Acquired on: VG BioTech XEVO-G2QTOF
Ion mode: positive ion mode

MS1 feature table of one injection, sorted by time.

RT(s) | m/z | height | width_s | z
44 | 151.950 | 3.4e2 | 2 | -
44 | 639.884 | 3.1e2 | 1 | -
44 | 412.924 | 3.1e2 | 3 | -
44 | 222.910 | 2.7e2 | 1 | -
44 | 384.930 | 4.9e2 | 1 | -
44 | 540.878 | 2.9e2 | 2 | -
44 | 255.938 | 2.8e2 | 2 | -
44 | 384.922 | 4.8e2 | 1 | -
44 | 641.886 | 3.0e2 | 2 | -
44 | 134.997 | 2.7e2 | 1 | -
44 | 132.134 | 3.7e2 | 1 | -
44 | 640.882 | 3.1e2 | 3 | -
44 | 270.943 | 2.8e2 | 2 | -
44 | 102.034 | 4.3e2 | 0 | -
44 | 243.001 | 3.6e2 | 2 | -
44 | 427.903 | 3.0e2 | 2 | -
44 | 263.930 | 3.0e2 | 2 | -
44 | 654.859 | 2.8e2 | 2 | 1
44 | 240.920 | 2.8e2 | 1 | -
44 | 411.925 | 3.5e2 | 2 | -
44 | 158.962 | 3.4e2 | 2 | -
44 | 400.906 | 3.1e2 | 1 | -
44 | 156.015 | 6.4e2 | 4 | 1
44 | 144.000 | 4.3e2 | 1 | -
44 | 638.886 | 3.2e2 | 2 | -
44 | 428.900 | 3.1e2 | 1 | -
44 | 105.006 | 2.8e2 | 1 | -
44 | 314.924 | 2.7e2 | 1 | -
45 | 265.930 | 3.6e2 | 2 | -
45 | 141.959 | 5.9e2 | 1 | -
45 | 199.940 | 4.4e2 | 2 | -
45 | 153.951 | 3.2e2 | 1 | -
45 | 384.926 | 4.5e2 | 1 | -
45 | 268.945 | 4.3e2 | 1 | -
45 | 115.105 | 2.8e2 | 2 | -
45 | 242.003 | 4.7e2 | 1 | -
45 | 270.945 | 2.9e2 | 1 | -
46 | 147.115 | 3.0e2 | 2 | -
46 | 116.071 | 6.3e2 | 2 | -
46 | 156.012 | 2.9e2 | 1 | -
46 | 312.920 | 4.9e2 | 1 | -
46 | 132.130 | 4.2e2 | 1 | -
46 | 133.095 | 3.4e2 | 1 | -
46 | 371.169 | 3.2e2 | 1 | -
46 | 369.171 | 3.2e2 | 1 | -
46 | 153.035 | 4.0e2 | 1 | -
47 | 518.808 | 4.9e2 | 1 | -
47 | 602.774 | 3.1e2 | 1 | -
47 | 572.754 | 5.7e2 | 1 | -
47 | 450.827 | 2.7e2 | 1 | -
47 | 574.747 | 3.9e2 | 1 | -
47 | 406.953 | 2.8e2 | 1 | -
47 | 489.789 | 2.8e2 | 2 | -
47 | 504.769 | 4.2e2 | 2 | -
47 | 420.813 | 2.7e2 | 1 | -
47 | 658.709 | 5.6e2 | 1 | -
47 | 294.840 | 4.6e2 | 1 | -
47 | 406.827 | 3.6e2 | 1 | -
47 | 740.681 | 4.6e2 | 1 | -
47 | 132.135 | 3.2e2 | 1 | -
48 | 740.662 | 3.5e2 | 1 | -
48 | 376.926 | 3.4e2 | 2 | -
48 | 128.016 | 2.7e2 | 1 | -
48 | 742.666 | 3.9e2 | 1 | -
48 | 798.624 | 2.9e2 | 2 | -
48 | 376.810 | 3.0e2 | 0 | -
48 | 658.714 | 2.8e2 | 1 | -
48 | 742.674 | 4.3e2 | 1 | -
48 | 1089.469 | 3.2e2 | 1 | -
48 | 882.584 | 2.9e2 | 1 | -
48 | 418.953 | 2.9e2 | 1 | -
48 | 628.822 | 2.8e2 | 2 | -
48 | 672.694 | 2.7e2 | 1 | -
48 | 1147.468 | 2.9e2 | 1 | -
48 | 1049.492 | 4.6e2 | 1 | 1
48 | 1130.455 | 3.9e2 | 1 | -
48 | 796.608 | 5.8e2 | 1 | -
48 | 656.705 | 3.5e2 | 1 | -
48 | 920.557 | 3.0e2 | 2 | -
48 | 630.688 | 2.8e2 | 2 | -
49 | 376.807 | 5.7e2 | 1 | -
49 | 1047.499 | 5.4e2 | 1 | -
49 | 376.932 | 4.5e2 | 2 | -
49 | 274.874 | 4.1e2 | 2 | -
49 | 1384.352 | 3.3e2 | 1 | -
49 | 1214.427 | 3.2e2 | 1 | -
49 | 1175.438 | 3.1e2 | 1 | -
49 | 1216.429 | 5.7e2 | 1 | -
49 | 1132.451 | 5.4e2 | 1 | -
49 | 1006.515 | 5.3e2 | 1 | -
49 | 1300.378 | 5.3e2 | 1 | -
49 | 1468.302 | 3.6e2 | 1 | -
49 | 292.972 | 3.3e2 | 2 | -
49 | 714.661 | 2.8e2 | 1 | -
49 | 545.731 | 5.1e2 | 2 | -
49 | 1384.330 | 4.4e2 | 1 | -
49 | 921.548 | 3.5e2 | 1 | -
49 | 1089.488 | 3.0e2 | 1 | -
49 | 210.889 | 3.0e2 | 1 | -
49 | 1130.478 | 5.8e2 | 1 | -
